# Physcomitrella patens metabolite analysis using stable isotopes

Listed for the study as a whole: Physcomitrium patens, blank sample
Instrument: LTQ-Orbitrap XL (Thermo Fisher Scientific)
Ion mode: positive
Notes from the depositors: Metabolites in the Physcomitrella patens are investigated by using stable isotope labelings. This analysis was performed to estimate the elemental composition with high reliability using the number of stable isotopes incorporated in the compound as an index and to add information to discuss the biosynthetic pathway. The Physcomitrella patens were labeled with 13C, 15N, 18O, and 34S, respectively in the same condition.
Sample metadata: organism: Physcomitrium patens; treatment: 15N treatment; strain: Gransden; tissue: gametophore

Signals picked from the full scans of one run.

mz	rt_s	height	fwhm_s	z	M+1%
878.500	333	5.5e5	7	-	-
736.602	333	5.0e5	7	-	-
774.558	333	4.8e5	7	-	-
690.596	333	4.7e5	7	-	-
272.873	333	4.4e5	7	-	-
258.857	333	4.1e5	9	-	-
858.519	333	3.7e5	7	-	-
602.667	333	3.6e5	7	-	-
394.790	333	3.5e5	7	-	-
448.761	333	3.5e5	9	-	-
776.556	333	3.2e5	9	-	-
556.661	333	3.2e5	7	-	-
860.517	333	3.0e5	7	-	-
692.594	333	3.0e5	9	-	-
342.819	333	2.8e5	9	-	-
196.878	333	2.7e5	9	-	-
386.741	333	2.5e5	7	-	-
686.628	333	2.3e5	7	-	-
158.922	333	2.0e5	7	-	-
780.524	333	2.0e5	7	-	-
590.661	333	1.5e5	7	-	-
608.633	335	5.0e5	10	-	-
708.591	335	1.9e5	7	-	-
370.746	337	9.3e5	5	-	-
454.707	337	7.6e5	7	-	-
372.744	337	6.5e5	5	-	-
288.782	337	5.3e5	5	-	-
538.669	337	5.3e5	7	-	-
540.667	337	4.6e5	5	-	-
622.630	337	3.5e5	7	-	-
624.628	337	2.8e5	5	-	-
782.522	337	1.9e5	7	-	-
866.483	337	1.7e5	7	-	-
364.780	338	9.3e5	7	-	-
524.671	338	6.9e5	7	-	-
448.741	338	6.0e5	7	-	-
522.674	338	6.0e5	10	-	-
598.604	338	5.0e5	7	-	-
198.854	338	4.9e5	7	-	-
366.778	338	4.8e5	7	-	-
450.739	338	4.1e5	7	-	-
362.714	338	3.2e5	5	-	-
596.606	338	3.2e5	7	-	-
394.981	338	2.7e5	7	-	-
248.828	338	2.6e5	9	-	-
766.527	338	2.0e5	7	-	-
229.110	338	1.8e5	9	-	-
322.761	338	1.7e5	7	-	-
262.758	340	1.1e6	7	-	-
260.761	340	1.0e6	7	-	-
354.751	340	9.2e5	7	-	-
188.825	340	8.7e5	7	3	52
344.722	340	8.5e5	7	-	-
336.690	340	7.8e5	5	-	-
334.693	340	5.8e5	5	-	-
274.785	340	4.8e5	7	-	-
338.688	340	4.8e5	5	-	-
264.755	340	3.9e5	5	-	-
116.891	340	3.4e5	7	-	-
190.157	340	2.0e5	7	-	-
190.824	340	1.6e5	5	-	-
182.958	342	9.4e5	7	-	-
256.891	342	6.0e5	5	-	-
217.062	342	4.2e5	5	-	-
261.145	342	4.2e5	5	-	-
432.764	342	2.6e5	9	-	-
215.166	342	2.3e5	5	-	-
508.694	342	2.3e5	9	-	-
302.987	342	2.2e5	7	-	-
197.024	342	1.7e5	11	-	-
258.888	342	1.6e5	5	-	-
284.898	344	1.0e6	7	-	-
198.123	344	8.3e5	5	-	-
219.026	344	6.5e5	9	-	-
358.831	344	5.0e5	7	-	-
360.828	344	4.8e5	7	-	-
200.117	344	3.7e5	5	-	-
434.761	344	3.2e5	9	-	-
159.067	344	2.2e5	13	-	-
222.029	345	8.9e5	8	-	-
210.953	345	6.5e5	7	-	-
223.026	345	6.4e5	8	-	-
346.898	345	5.9e5	7	-	-
345.000	345	4.3e5	5	-	-
284.885	345	3.6e5	7	-	-
382.943	345	2.7e5	5	-	-
172.013	345	2.6e5	7	-	-
518.889	345	2.4e5	5	-	-
269.102	345	1.9e5	5	-	-
381.078	345	1.8e5	8	-	-
185.070	347	9.7e5	8	-	-
308.943	347	7.7e5	8	-	-
346.885	347	7.1e5	6	-	-
308.930	347	4.7e5	8	-	-
359.029	347	2.4e5	5	-	-
444.875	347	2.4e5	6	-	-
136.045	347	1.8e5	11	-	-
482.818	347	1.7e5	6	-	-
172.997	347	1.6e5	10	-	-
406.919	347	1.6e5	6	-	-
